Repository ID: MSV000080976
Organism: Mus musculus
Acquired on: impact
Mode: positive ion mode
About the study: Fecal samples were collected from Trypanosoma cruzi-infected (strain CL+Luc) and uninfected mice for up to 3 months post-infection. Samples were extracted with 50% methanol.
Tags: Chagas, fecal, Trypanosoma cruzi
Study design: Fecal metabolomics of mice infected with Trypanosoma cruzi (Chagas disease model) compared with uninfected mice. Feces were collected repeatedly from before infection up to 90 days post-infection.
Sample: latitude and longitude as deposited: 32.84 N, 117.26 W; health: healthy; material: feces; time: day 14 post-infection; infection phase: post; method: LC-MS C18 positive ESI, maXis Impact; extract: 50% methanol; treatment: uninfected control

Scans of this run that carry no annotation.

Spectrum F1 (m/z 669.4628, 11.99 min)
strong (>30%): 666.459 666.210 665.955 226.955 666.948
medium (5-30%): 666.711 667.440 158.970 533.352 504.329 467.311 667.201 621.417 453.295 511.334 432.278 417.265 526.346 620.423 563.373 409.266 540.354 591.396 569.379 117.099 438.290 496.329 446.288

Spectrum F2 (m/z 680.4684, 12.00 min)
strong (>30%): 677.406 678.414 467.312 583.391 117.098 175.137 525.348 659.943 680.464 563.371 496.832 467.814 115.081 612.416 438.291 505.330 554.368 409.271 233.180
medium (5-30%): 447.293 591.391 489.325 554.873 460.299 496.335 475.307 431.282 540.861

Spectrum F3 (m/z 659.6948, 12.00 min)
strong (>30%): 659.696
medium (5-30%): 656.191 656.439 656.948 569.377
weak (<5%): 656.686 511.337 226.956 388.250 438.292 424.269 504.314 186.130 453.294 410.261 591.391 117.096 645.179 389.253 482.321 446.287 405.247 620.415 576.386 409.775 175.137 468.298 380.247

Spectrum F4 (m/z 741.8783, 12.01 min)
strong (>30%): 467.311 438.291 496.334 737.505 409.269 525.353 679.463 447.295 621.421 505.336 554.375 389.253 467.814 380.249 117.096 563.378 438.792 175.137 583.394 525.854 409.772 496.834 740.245 554.876
medium (5-30%): 738.509 186.128 233.178 313.204

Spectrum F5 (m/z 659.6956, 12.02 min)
strong (>30%): 659.697
medium (5-30%): 656.444
weak (<5%): 656.189 519.338 226.953 424.278 438.291 540.361 366.230 526.343 475.307 569.376 656.940 562.365 511.337 446.288 497.331 410.260 233.179 467.309 526.851 460.300 533.347 388.249 656.693 424.776 554.380 395.253

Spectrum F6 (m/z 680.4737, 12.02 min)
strong (>30%): 677.413 659.948 680.467 525.351 467.311 678.418 496.328 525.855 117.097 554.880 438.294 554.378 389.261 409.270 621.421
medium (5-30%): 447.295 489.320 439.280 526.354 446.282 585.374 518.345 547.362 438.791 660.201 534.849 108.091 417.260

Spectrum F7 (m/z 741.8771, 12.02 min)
strong (>30%): 438.292 467.311 409.271 496.332 737.504 447.295 525.353 679.462 621.420 505.336 380.250 389.253 496.834 467.813 563.376 554.375 583.398 175.137 117.097 438.795 525.853 186.129 409.773 740.245
medium (5-30%): 554.876 738.509 612.411 233.179

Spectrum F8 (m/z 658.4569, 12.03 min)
strong (>30%): 655.939 656.195 656.444 453.297 446.290 117.097 158.967 511.337 526.345 226.953
medium (5-30%): 439.281 482.310 525.356 497.327 656.694 417.266 475.311 405.247 555.862 627.923 431.283 655.440 577.380 157.123 380.248 115.081 651.436 424.268

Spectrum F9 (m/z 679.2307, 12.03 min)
strong (>30%): 677.407 659.948 659.694 438.292 117.097 496.337 659.449 525.357
medium (5-30%): 660.200 447.286 489.326 621.419 554.378 389.254 675.946 409.272 525.856 467.310 583.398 505.328 469.297 554.879 563.367 620.407 175.138 467.821 351.228 460.305

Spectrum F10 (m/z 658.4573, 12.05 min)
strong (>30%): 656.190 655.938 656.437 525.350 439.282 482.311 489.323 226.956 554.373 533.344 584.893 133.089 555.371 496.328 540.364 388.245 511.837
medium (5-30%): 460.299 656.701 438.285 402.261 591.401 620.408 424.272 467.821 175.138 446.286 637.411

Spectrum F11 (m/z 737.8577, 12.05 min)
strong (>30%): 447.294 563.378 679.463 467.312 505.336 496.334 621.420 117.096 438.292 175.137 409.270 389.254 525.355 380.249 233.178 186.128 554.375 157.128 583.394 99.086 115.080 157.109 496.835 351.229
medium (5-30%): 735.446 409.771 226.954 467.811

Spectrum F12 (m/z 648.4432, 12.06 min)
strong (>30%): 648.441
medium (5-30%): 645.436 645.183 645.683 644.933 646.428 175.139 525.348 489.323 511.341 431.283 453.299 504.332 409.267 518.345 634.928
weak (<5%): 634.426 460.809 158.969 563.386 533.356 395.256 646.178 645.934 115.080 547.368 613.404 389.258

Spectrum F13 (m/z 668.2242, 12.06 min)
strong (>30%): 666.207 226.957 665.959 666.454 666.710 496.335 438.289 525.351 117.096 648.443
medium (5-30%): 554.376 504.330 460.302 525.858 158.970 380.250 583.398 87.050 534.344 648.692 467.306 612.417 547.365 554.881 505.326 389.246 627.418 583.895

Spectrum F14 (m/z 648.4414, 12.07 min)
strong (>30%): 648.439
medium (5-30%): 645.183 645.435 646.429 645.684 644.931 511.334 646.933 496.329
weak (<5%): 431.789 505.339 467.309 158.969 380.251 540.356 409.272 612.411 645.942 579.375 453.304 562.366 489.319 117.095 347.207 460.806 424.276 547.376 605.414

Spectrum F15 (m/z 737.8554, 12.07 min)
strong (>30%): 447.295 117.096 467.312 438.292 621.420 505.335 389.253 563.380 496.334 175.138 409.269 525.354 679.461 233.179 380.249 554.374 496.832 186.129 157.127 467.812
medium (5-30%): 313.203 583.397 157.109 351.227 108.091 115.080 99.087 525.854

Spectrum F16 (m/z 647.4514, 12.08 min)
strong (>30%): 645.183 645.433 644.932 645.686 431.286 504.333 645.942 409.266
medium (5-30%): 540.357 460.303 108.092 395.254 175.141 410.260 461.294 467.311 438.287 505.332 511.338 554.371 389.254 634.429 496.337 424.278 497.314 644.683 461.799 489.323

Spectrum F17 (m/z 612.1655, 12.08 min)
strong (>30%): 612.166
medium (5-30%): 554.370 226.950 409.275 496.342 87.051
weak (<5%): 467.804 200.957 362.824 344.807 475.322 588.381 351.229 470.816 158.968 562.381 609.427 609.754 175.138 330.202

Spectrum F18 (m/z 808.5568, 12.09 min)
strong (>30%): 808.555
medium (5-30%): 504.331 117.096 438.290
weak (<5%): 99.086 157.129 447.296 759.860 467.313 186.130 562.369 409.271 795.539 417.268 475.306 388.249 759.523 525.347 737.501 489.329 591.392 446.290 620.411 533.353 695.454 679.460 621.416 554.375

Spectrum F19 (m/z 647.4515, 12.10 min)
strong (>30%): 644.934 645.185 645.436 645.684 453.294 511.335 467.313
medium (5-30%): 158.970 576.390 583.388 525.352 117.096 431.283 409.268 547.862 644.436 540.364 496.838 475.310 496.333 612.919 489.325 554.373 405.250 591.404 645.943 446.788 577.388

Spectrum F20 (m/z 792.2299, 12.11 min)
strong (>30%): 745.181 744.851 117.096 467.313 447.295 621.419 438.292 745.516 511.339 453.294 737.506 496.333 424.277 175.137 482.320 767.515 157.127 409.270 540.355 233.179 679.461 569.376 453.798
medium (5-30%): 525.858 467.816 361.225 554.378 496.836

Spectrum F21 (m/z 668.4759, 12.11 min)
strong (>30%): 666.209 666.460 666.713 665.956 438.293 648.691 467.312 525.352 648.433 621.408 226.956 648.940 447.294
medium (5-30%): 431.280 389.251 518.346 583.394 409.273 496.331 666.956 438.795 639.390 592.386 525.857 133.090 554.885 117.094 505.329

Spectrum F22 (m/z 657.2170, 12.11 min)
strong (>30%): 409.268 554.374 388.249 467.315 117.097 496.334 175.138 453.295 226.957 454.283 540.358 569.381 525.354 511.337 216.926 446.287 653.408 576.387 460.308 554.881 606.404 519.337 417.271 438.295 380.250 489.322 433.283 460.799

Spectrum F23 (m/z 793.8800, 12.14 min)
strong (>30%): 793.880
medium (5-30%): 745.180 744.848 511.338 409.270
weak (<5%): 467.311 745.518 453.294 569.379 447.296 175.138 424.273 117.096 482.320 525.353 621.422 395.256 99.086 737.504 438.293 554.376 496.330 157.128 419.263 505.334 540.357 627.422 745.853

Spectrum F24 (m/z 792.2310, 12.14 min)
strong (>30%): 175.138 233.179 496.333 438.291 511.337 482.317 117.096 745.183 157.128 540.359 737.502 744.851 505.335 467.313 409.270 525.353 389.254 569.383 99.086 424.277 186.129 419.266 453.298 709.474 447.298 535.348 745.519 395.256

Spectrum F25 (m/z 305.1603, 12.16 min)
strong (>30%): 305.161
medium (5-30%): 91.059 303.144 212.241

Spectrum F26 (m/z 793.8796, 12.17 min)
strong (>30%): 793.880
medium (5-30%): 511.337 745.178 482.319 117.095 744.845 569.378
weak (<5%): 453.295 175.137 496.329 467.316 745.515 737.504 424.276 438.291 540.358 395.253 409.266 186.128 598.400 447.297 157.127 679.456 467.814 482.818 525.356 767.510 389.253

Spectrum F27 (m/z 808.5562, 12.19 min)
strong (>30%): 808.556
medium (5-30%): 467.309 438.289
weak (<5%): 175.137 795.553 417.266 475.310 533.351 380.251 679.458 504.331 447.294 446.287 117.099 157.126 496.336 475.817 620.409 737.505 621.411 591.391 389.251 554.375 417.771 525.863 87.050 405.250 504.837

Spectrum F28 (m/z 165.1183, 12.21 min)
strong (>30%): 107.066 124.092
medium (5-30%): 66.041 148.094 123.093
weak (<5%): 163.108 149.095 83.067 125.076

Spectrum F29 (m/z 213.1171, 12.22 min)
strong (>30%): 213.117
medium (5-30%): 173.098 198.095 172.094 146.088

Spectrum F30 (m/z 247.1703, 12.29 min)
strong (>30%): 124.092
medium (5-30%): 148.091 165.117
weak (<5%): 107.064 125.097

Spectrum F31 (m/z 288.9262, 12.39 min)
strong (>30%): 226.898 208.887 190.876
medium (5-30%): 200.871 180.892 192.915 197.894 174.903 172.867 254.890 84.965 223.922 225.901 248.903 209.890 156.897 210.923 228.913 198.903 227.897 237.917 228.876 215.903 191.877 189.883 236.877 220.906 201.877

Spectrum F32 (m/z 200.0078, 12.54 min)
strong (>30%): 176.991 158.981
medium (5-30%): 195.002 174.995 140.969 156.983 168.976 84.968 150.965 138.973 132.977 107.002
weak (<5%): 200.008 120.964 177.993 122.957 135.956 72.946 116.987 150.990 196.998 160.978 97.017 196.003 113.971 186.945 96.945 125.015
